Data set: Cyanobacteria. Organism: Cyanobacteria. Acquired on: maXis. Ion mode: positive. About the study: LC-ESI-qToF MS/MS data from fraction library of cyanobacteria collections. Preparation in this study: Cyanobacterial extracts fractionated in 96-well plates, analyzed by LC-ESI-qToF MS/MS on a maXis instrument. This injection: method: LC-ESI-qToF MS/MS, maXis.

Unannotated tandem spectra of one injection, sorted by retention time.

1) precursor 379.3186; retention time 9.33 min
379.3180 100,
377.2692 8,
106.9488 8,
346.0583 7,
240.9026 7,
377.0992 7,
236.9801 6,
336.1376 6,
211.2451 6,
264.9321 6,
367.3387 6,
257.2368 6,
296.1692 6,
335.2916 6,
301.1322 6,
149.0199 6,
226.9624 6,
240.9366 6,
141.1645 5,
351.2200 5,
205.0944 5,
377.1842 5

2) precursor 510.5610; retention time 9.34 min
508.5822 100,
510.5594 40,
507.3153 24,
508.3242 23,
226.9550 14,
254.2878 13,
493.5612 10,
492.7878 10,
255.2896 9,
507.8032 9,
308.3344 9,
437.2338 9,
327.6858 9,
494.5035 8,
298.8950 8,
507.7220 8,
469.3264 8,
435.8449 7,
507.3717 7,
215.1011 7,
256.2991 7,
378.9178 7,
469.3782 7,
367.3158 7,
282.2964 7,
382.1830 7,
138.0463 7,
449.8036 7,
453.7717 7,
309.1282 6,
239.9644 6,
244.2383 6,
293.2479 6,
347.1921 6,
492.5335 6,
121.1003 6

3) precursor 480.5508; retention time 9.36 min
480.5491 100,
135.0231 11,
389.4698 10,
175.1503 9,
270.3172 9,
242.3070 8,
409.1346 7,
291.2709 7,
410.3392 7,
245.0129 6,
367.9108 6,
411.2226 6,
465.3936 6,
242.2791 6,
417.0793 6,
470.2876 6,
478.3328 6

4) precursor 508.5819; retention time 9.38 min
508.5821 100,
166.0527 6,
470.4025 6,
492.5503 5,
255.2996 5,
340.1488 5,
258.2917 5,
441.3385 5,
491.3750 5,
381.3159 5,
506.4089 5,
160.9857 5,
366.4123 5,
165.0898 5,
273.0927 5,
327.2068 5,
129.0546 5,
373.3557 5,
352.8967 4,
452.6997 4,
476.2201 4,
478.2766 4,
155.1408 4,
367.2204 4,
270.3173 4,
282.3260 4,
469.3911 4,
171.0603 4,
258.9346 4,
463.3224 4,
464.2611 4,
490.4754 4,
257.2112 4,
371.8728 4,
505.3301 4

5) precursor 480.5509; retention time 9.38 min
480.5482 100,
418.4138 14,
228.2705 12,
441.3343 9,
477.9720 9,
137.1312 9,
465.3724 9,
436.7886 8,
223.7952 8,
242.2916 8,
214.2496 8,
254.2799 8,
283.1861 8,
372.1684 8,
441.2792 7,
235.1576 7,
478.3354 6

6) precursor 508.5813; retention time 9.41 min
508.5808 100,
505.3141 5,
506.2967 5,
307.1750 5,
226.9545 5,
185.0830 5,
221.8522 5,
243.0914 5,
505.3558 5,
349.1788 4,
489.3562 4,
464.4067 4,
213.0771 4,
467.2546 4,
257.3101 4,
286.3216 4,
325.3301 4,
442.8615 4,
506.8611 4,
215.0309 4,
282.3159 4,
441.1334 4,
465.3379 4,
467.7882 4,
217.9701 4,
359.2962 4,
404.3141 4,
465.8016 4,
311.2417 4,
408.7845 4,
495.1718 4,
100.9491 3,
279.1912 3,
407.2328 3,
491.3307 3,
498.9879 3

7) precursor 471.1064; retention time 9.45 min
471.1048 100,
172.1146 18,
469.3705 15,
469.2925 13,
207.1345 12,
249.0671 10,
327.2572 9,
197.1493 9,
288.0363 9,
280.1931 8,
268.0272 8,
301.2220 8,
191.1787 7,
468.5477 7,
232.2125 7,
270.9984 7,
401.2626 7,
116.0526 7,
433.4135 7,
453.2842 7,
468.5033 7,
262.2244 7,
415.2849 7

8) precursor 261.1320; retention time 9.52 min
261.1316 100,
259.1571 9,
259.0740 5,
225.9892 5,
246.0737 5,
259.1046 4,
234.9047 4

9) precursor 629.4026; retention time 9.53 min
629.4025 100,
598.4036 14,
598.9027 11,
287.2337 10,
626.4197 10,
529.5638 9,
627.3629 9,
158.9646 9,
207.1749 8,
596.3578 8,
291.1628 8,
424.9062 8,
449.7747 8,
422.8677 8,
387.2192 7,
627.4290 7,
625.4637 7,
163.1446 7,
209.1562 7,
307.2174 7,
152.0455 7,
531.2598 7,
255.2046 7,
391.0313 7,
131.0065 6,
465.4803 6,
97.0738 6,
265.1074 6,
320.8838 6,
379.2400 6,
457.3022 6,
626.3849 6,
599.3888 6,
501.4273 5,
611.4233 4,
515.3228 4

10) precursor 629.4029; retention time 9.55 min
629.4003 100,
598.4002 17,
598.8957 15,
208.1814 12,
271.2414 12,
627.3262 12,
627.3707 11,
604.0426 9,
344.7305 9,
563.4308 9,
627.5355 9,
226.9505 8,
305.2475 8,
542.3677 7,
165.0899 7,
567.1500 7,
207.1804 7,
465.3273 7,
626.4667 7,
421.2849 7,
455.2867 7,
172.0274 7,
497.0873 7,
625.4777 6,
287.2364 6,
310.9155 6,
361.2307 6,
614.8025 6,
618.3162 6,
288.9221 6,
338.8691 6,
592.5151 6,
593.7026 6,
137.1010 5,
288.2357 5,
327.9310 5

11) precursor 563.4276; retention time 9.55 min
563.4289 100,
311.2150 8,
561.3912 7,
235.2066 6,
362.9274 6,
430.9108 5,
560.4019 5,
293.2033 5,
561.3264 4,
125.0926 4,
201.1489 4,
250.8797 4,
330.8749 4,
307.2276 4,
443.3353 3,
561.2573 3,
226.9483 3,
271.1689 3,
158.9654 3,
396.1165 3,
519.1362 3,
558.3119 3,
133.9868 3,
356.9087 3,
424.9038 3,
495.8501 3,
367.3141 3,
423.9403 3,
195.1314 3,
379.1583 3,
529.3115 3,
543.6617 3,
549.4172 3,
560.1522 3,
441.2558 2

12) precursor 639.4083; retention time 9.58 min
639.4052 100,
637.3058 46,
226.9510 28,
636.4542 19,
293.2111 19,
559.2697 16,
560.2602 16,
636.2955 14,
561.2688 14,
570.3077 13,
637.3904 13,
588.8868 12,
631.4301 12,
194.1151 12,
255.2678 12,
190.9035 12,
391.2000 12,
514.2319 11,
191.1786 11,
469.8612 11,
295.9431 11,
543.3458 11,
259.1139 11,
473.2322 10,
132.9911 10,
619.9798 10,
162.9970 10,
253.2843 10,
294.9392 10,
546.2399 10,
184.8909 9,
187.0241 9,
299.2735 9,
371.1630 9,
606.3777 9,
623.4796 9

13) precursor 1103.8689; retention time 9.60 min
563.4270 100,
564.4326 34,
565.4219 11,
566.8773 9,
692.7226 8,
158.9588 7,
907.7545 7,
872.8145 7,
226.9535 7,
389.0926 6,
561.3060 6,
588.4082 6,
999.8850 6,
242.9330 6,
757.3364 6,
759.5398 6,
561.4191 6,
514.1682 6,
523.7892 6,
551.1578 6,
566.4432 6,
689.6198 6,
714.4032 6,
483.0934 5,
676.2479 5,
955.5106 5,
1035.1311 5,
1100.4573 5,
288.9182 5,
377.1567 5,
628.2527 5,
741.2813 5,
182.8128 5,
486.9594 5,
880.8589 5,
929.5792 5

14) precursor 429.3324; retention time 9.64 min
429.3310 100,
226.9534 39,
427.2586 12,
233.0720 9,
307.2454 9,
427.3582 9,
227.0737 9,
297.2609 8,
427.1966 8,
393.3056 7,
411.2154 7,
416.2798 7,
111.1051 7,
159.1328 7,
363.1590 7,
362.9353 7,
215.1510 6,
158.9658 6,
172.9137 6,
252.8763 6,
287.2368 6,
306.0709 6,
294.9379 6,
311.2849 5

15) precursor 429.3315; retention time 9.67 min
429.3322 100,
226.9515 34,
158.9657 10,
427.3579 8,
129.0616 7,
311.2870 7,
409.3558 7,
410.4533 5,
95.0899 5,
165.0876 5,
221.1863 5,
191.1378 5,
386.2372 5,
427.2433 5,
241.2122 5,
243.2131 5,
410.3565 5,
426.7528 5,
231.0832 4,
149.1417 4,
377.3629 4,
415.2453 4,
173.1311 4,
408.3311 4,
113.0965 4,
346.7888 4,
349.3062 4,
362.9242 4,
395.3690 4,
136.9195 4,
197.0352 4,
324.3158 4

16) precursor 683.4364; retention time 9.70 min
683.4360 100,
151.1512 13,
320.6809 13,
646.4432 13,
226.9539 12,
261.0081 11,
323.1591 11,
95.1054 10,
405.1320 10,
347.0964 10,
467.2257 9,
651.9046 9,
661.4572 9,
681.4113 8,
319.1466 8,
343.2177 8,
391.1065 8,
645.4332 8,
438.0341 8,
634.8820 8,
185.0781 7,
556.2503 7,
360.6830 7,
475.9345 7,
668.4523 7,
679.4705 7,
680.4520 6,
613.3373 6

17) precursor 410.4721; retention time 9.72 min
410.4712 100,
408.3627 14,
408.1938 13,
186.2196 12,
159.1126 12,
140.1520 10,
171.1231 9,
242.2876 8,
287.0983 8,
268.2926 7,
333.3015 7,
370.0791 7,
392.3547 7,
377.3701 7,
391.3540 7,
273.2246 7,
393.3646 6

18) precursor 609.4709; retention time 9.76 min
609.4696 100,
321.2417 5,
184.8964 4,
191.1897 4,
96.0977 4,
158.9568 4,
574.3533 4,
283.2899 4,
572.2899 4,
311.2350 3,
528.2816 3,
120.9887 3,
607.1426 3,
472.3149 3,
266.2782 3,
193.0849 3,
271.2114 3,
287.2329 3,
477.3109 3,
128.9483 3,
303.1907 3,
593.6248 3,
395.3246 3,
472.9293 3,
607.4192 3,
593.4551 3,
213.0743 3,
226.9567 3,
271.0742 3,
288.2390 3,
358.2898 3,
359.2964 3,
405.1231 3,
354.1728 3,
403.7582 3,
448.7153 3

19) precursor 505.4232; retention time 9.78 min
503.2769 100,
505.4243 99,
166.0938 60,
183.0984 54,
184.8909 50,
320.8086 48,
503.4257 47,
233.0990 46,
446.8201 43,
321.8610 40,
123.1171 39,
184.1093 39,
320.8620 38,
217.0935 37,
351.1976 37,
381.1877 37,
438.9376 37,
503.3444 37,
268.2956 36,
503.5301 36,
469.3955 34,
111.0588 33,
439.1544 33,
139.0701 32,
382.2103 32

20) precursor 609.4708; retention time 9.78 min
609.4695 100,
576.8751 4,
607.4533 4,
600.0922 3,
535.0371 3,
336.9286 3,
478.3076 3,
573.8722 3,
283.2433 2,
230.2486 2,
311.0982 2,
335.1754 2,
265.9612 2,
576.3815 2,
406.9442 2,
538.6000 2,
311.2211 2,
327.2683 2,
513.3302 2,
565.6489 2,
135.0002 2,
440.1564 2,
191.1772 2,
331.2734 2,
607.7760 2,
270.9823 2,
362.3022 2,
506.5752 2,
259.9478 2,
312.2894 2,
320.2209 2,
409.7273 2,
607.1972 2,
537.4706 2,
578.3148 2,
583.4954 2

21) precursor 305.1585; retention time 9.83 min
305.1576 100,
303.1060 13,
239.1695 6,
297.1767 6,
159.1173 5,
190.9942 5,
231.8667 5,
239.8995 5,
163.0350 4,
145.9766 4,
303.1870 4,
187.0294 4,
264.8315 4,
291.1282 4,
303.0103 4,
260.8916 3,
262.8595 3

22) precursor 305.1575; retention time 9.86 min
305.1581 100,
220.0064 5,
245.1689 5,
129.9868 4,
100.8772 4,
199.8638 4,
215.1391 4,
275.0203 4,
289.2232 4,
216.1328 3,
166.9671 3,
303.1122 3,
303.1416 3

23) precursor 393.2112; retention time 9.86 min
393.2105 100,
370.1862 8,
163.0682 7,
109.0669 6,
331.1899 6,
335.2262 6,
325.0576 6,
133.0853 6,
287.1420 6,
164.0813 5,
327.1997 5,
346.8215 5

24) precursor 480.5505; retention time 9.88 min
480.5490 100,
441.2910 6,
415.2402 6,
440.2854 6,
119.0959 6,
373.3018 5,
439.9847 5,
308.2958 4,
478.1199 4,
256.2959 4,
404.8867 4,
447.4089 4,
418.7558 4,
455.3119 4,
331.3056 4,
151.0921 4,
413.2635 4,
437.0839 4,
395.1266 4,
468.0596 4,
478.4071 4,
366.9077 4,
437.3329 4,
412.1920 3,
455.3544 3,
463.4851 3,
477.3542 3,
465.4235 3,
478.3210 3,
400.6927 3,
297.8189 3,
332.1611 3,
226.9470 3,
409.3395 3,
478.9455 3,
477.3166 2

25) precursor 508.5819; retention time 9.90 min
508.5781 100,
506.4245 8,
505.4213 8,
306.9007 5,
469.3597 5,
282.3219 4,
506.3453 4,
467.3522 4,
435.8022 4,
492.5339 3,
249.1199 3,
477.2574 3,
258.2809 3,
303.2766 3,
385.1565 3,
472.3483 3,
432.1330 3,
439.2409 3,
279.1407 3,
308.8895 3,
254.2810 3,
374.9023 3,
438.2372 3,
323.2542 2,
402.3068 2,
437.2157 2,
284.2648 2,
371.1698 2,
505.3288 2,
265.1031 2,
270.3166 2,
423.2836 2,
388.2092 2

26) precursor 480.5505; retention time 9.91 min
480.5485 100,
478.3229 12,
477.3179 12,
169.1338 8,
181.1613 5,
244.2839 5,
446.4194 5,
478.1579 5,
345.8982 4,
429.0645 4,
380.3128 4,
442.2953 4,
461.2928 4,
95.0856 4,
256.3080 4,
462.2594 4,
321.2463 4,
477.4270 4,
269.2509 4,
461.3954 4,
419.3822 4,
295.0802 4,
477.3912 4,
478.5148 4,
439.1866 4,
277.9117 4,
441.2957 4

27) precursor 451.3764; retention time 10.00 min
451.3795 100,
413.2672 35,
414.2730 13,
430.3748 10,
448.7758 10,
449.4169 9,
386.9498 9,
393.2076 9,
149.0276 9,
176.9334 9,
408.3154 9,
285.8929 8,
448.3795 8,
304.0760 8,
323.2812 8,
377.2280 8,
449.1983 8,
182.1764 8,
323.1237 8,
313.3672 8,
371.1720 8,
331.8758 7,
381.7953 7,
226.9571 7,
307.1029 7,
435.4019 7

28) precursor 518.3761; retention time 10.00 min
473.3187 100,
361.1919 66,
305.1305 63,
270.3127 42,
474.3170 38,
451.3750 32,
418.2715 29,
417.2534 27,
518.3761 26,
480.8890 23,
226.9501 22,
503.3214 20,
385.8896 18,
249.0671 18,
210.0758 17,
362.2005 17,
249.1088 17,
515.2406 16,
173.0894 16,
176.0635 16,
473.5500 16,
516.4249 16,
193.1922 15,
306.1263 15,
174.0464 15,
170.0887 14,
395.1913 14,
477.0951 14,
256.9600 14,
475.3184 13,
515.2722 13,
484.7987 13,
395.3615 13,
479.3452 13,
327.2367 12,
452.3709 12

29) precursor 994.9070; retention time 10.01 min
522.5984 100,
523.6022 90,
226.9495 17,
158.9676 15,
994.9097 11,
525.6421 9,
404.9282 9,
499.3233 9,
720.7507 9,
522.7750 9,
641.1516 8,
294.9452 8,
430.9055 8,
540.8917 8,
571.4113 8,
703.8595 8,
825.3426 8,
808.5224 8,
362.9343 7,
388.8509 7,
435.8755 7,
239.0966 7,
270.3182 7,
451.3677 7,
526.3911 7,
458.8750 7,
524.5997 7,
566.3936 7,
265.9609 7,
334.9976 7,
359.8636 7,
379.1865 7,
518.2991 7,
395.1834 7,
463.3539 7,
520.4581 7

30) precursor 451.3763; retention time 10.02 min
451.3735 100,
413.2601 16,
449.1947 9,
448.2643 8,
365.2779 8,
449.3479 8,
399.1365 8,
419.1351 8,
381.2964 7,
382.8409 7,
435.2426 7,
189.1258 7,
449.3141 7,
404.9428 6

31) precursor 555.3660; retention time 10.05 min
555.3657 100,
552.3563 18,
553.3745 8,
553.3026 6,
493.5742 5,
226.9502 5,
420.8735 5,
552.6309 5,
553.8453 5,
304.1910 4,
401.9125 4,
340.3651 4,
497.2687 4,
552.4219 4,
553.6185 4,
219.0684 4,
540.4823 4,
243.9424 3,
444.8321 3,
539.5065 3,
551.3637 3,
553.1722 3,
222.2169 3,
545.5236 3,
428.2371 3,
445.4368 3,
149.1315 3,
467.3492 3,
470.8322 3,
503.8634 3,
505.4103 3,
511.8064 3,
551.6248 3,
551.8264 3,
551.8638 3

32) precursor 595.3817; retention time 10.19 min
595.3820 100,
226.9540 24,
592.3693 22,
252.8768 17,
592.4166 13,
236.1444 11,
593.3288 11,
593.4171 11,
593.8690 10,
120.9886 10,
158.9643 10,
183.1064 10,
525.2861 10,
375.2501 9,
444.8617 9,
460.8708 9,
497.1846 9,
125.0992 9,
563.2792 9,
498.1836 8,
471.2470 8,
584.8657 8,
267.9827 8,
388.8378 8,
200.9600 8,
219.1746 8,
332.1720 8,
529.2731 8,
142.9745 7,
253.8769 7,
294.9236 7,
354.8997 7,
427.2905 7,
592.1175 7,
93.0685 7,
456.8356 5

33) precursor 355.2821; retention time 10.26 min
355.2827 100,
267.1622 11,
216.9234 10,
213.0161 8,
314.1910 8,
353.2661 8

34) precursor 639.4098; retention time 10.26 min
639.4050 100,
569.3160 20,
311.3020 16,
637.4793 15,
637.3401 13,
283.2602 13,
636.5067 13,
202.1634 12,
636.4410 11,
503.3722 11,
362.9384 11,
301.1701 11,
129.0545 10,
227.0972 10,
430.9279 10,
637.3979 10,
488.7841 10,
617.1136 10,
184.8882 10,
243.9455 10,
211.0367 9,
449.3730 9,
636.8929 9,
504.9095 8,
620.6786 8,
255.2345 8,
593.4651 8,
635.4979 8,
214.1214 8,
226.9503 8,
636.3004 8,
473.8168 8,
538.3561 8,
555.2448 8,
232.8984 7,
583.5620 7

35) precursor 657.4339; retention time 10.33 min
657.4315 100,
655.4480 6,
175.1479 5,
522.8797 5,
149.1366 5,
158.9611 5,
479.3571 5,
150.1299 5,
525.2854 5,
135.0857 5,
346.7957 5,
587.0729 4,
298.9778 4,
402.8073 4,
275.1722 4,
505.1337 4,
142.9984 4,
301.2085 4,
456.8353 4,
625.5730 4,
654.4124 4,
592.4669 4,
226.9566 4,
385.2321 4,
492.5497 4,
227.1995 4,
315.1871 4,
357.1721 4,
619.4949 4,
345.9031 3,
530.3746 3,
559.3519 3,
597.4330 3,
252.8927 3,
524.8264 3,
655.3622 3

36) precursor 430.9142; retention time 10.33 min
429.3728 100,
226.9507 71,
429.3113 28,
158.9659 19,
320.8623 16,
415.2610 15,
428.2854 15,
428.2363 14,
429.1690 13,
252.8870 11,
119.0873 10,
362.9199 10,
175.0188 9,
177.1157 9,
184.8892 9,
96.0900 8,
134.0698 8,
226.2226 8,
337.1714 8,
197.1272 8,
211.1064 8,
103.0780 8,
161.1324 8,
163.1471 8,
133.0899 7,
327.2071 7,
393.3567 7,
217.1670 7,
143.0865 7,
107.0889 7,
173.0968 7,
226.1687 7,
233.1904 7,
254.1976 7,
135.0788 6,
149.1353 6

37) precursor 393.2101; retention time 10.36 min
393.2117 100,
149.0226 18,
226.9508 10,
192.1848 7,
172.1190 7,
391.2027 6,
340.0099 6,
158.9646 6,
245.2284 6,
365.1568 6,
351.2728 5,
195.1122 5,
270.9235 5,
390.2645 5,
391.2916 4

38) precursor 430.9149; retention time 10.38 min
226.9519 100,
429.3148 28,
158.9657 17,
429.2831 14,
362.9226 13,
184.8912 12,
429.1725 12,
429.2000 12,
426.6620 10,
261.0980 10,
261.1334 9,
244.1885 9,
429.2512 9,
301.2985 8,
375.2083 8,
428.7241 8,
186.1164 8,
371.1483 8,
218.9658 8,
279.0853 8,
252.8762 8,
318.8798 8,
320.8586 8,
359.8781 8,
428.2397 8,
177.1582 7,
247.2052 7,
330.1154 7,
429.3896 7,
90.9743 7,
194.9759 7,
364.9666 7,
239.0838 7,
286.1415 7,
243.9398 7,
226.9892 7

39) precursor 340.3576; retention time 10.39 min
340.3586 100,
279.0886 6,
323.1947 5,
338.3530 4,
271.1331 4,
179.1132 4

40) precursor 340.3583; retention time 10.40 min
340.3577 100,
235.1151 3,
44.9357 2,
268.2306 2,
338.2408 2,
183.2062 2,
297.6955 2,
224.8775 2,
171.0396 2,
295.1769 2,
173.0811 2,
197.0768 2,
191.0660 2,
338.1588 2,
262.2665 2,
338.0988 2
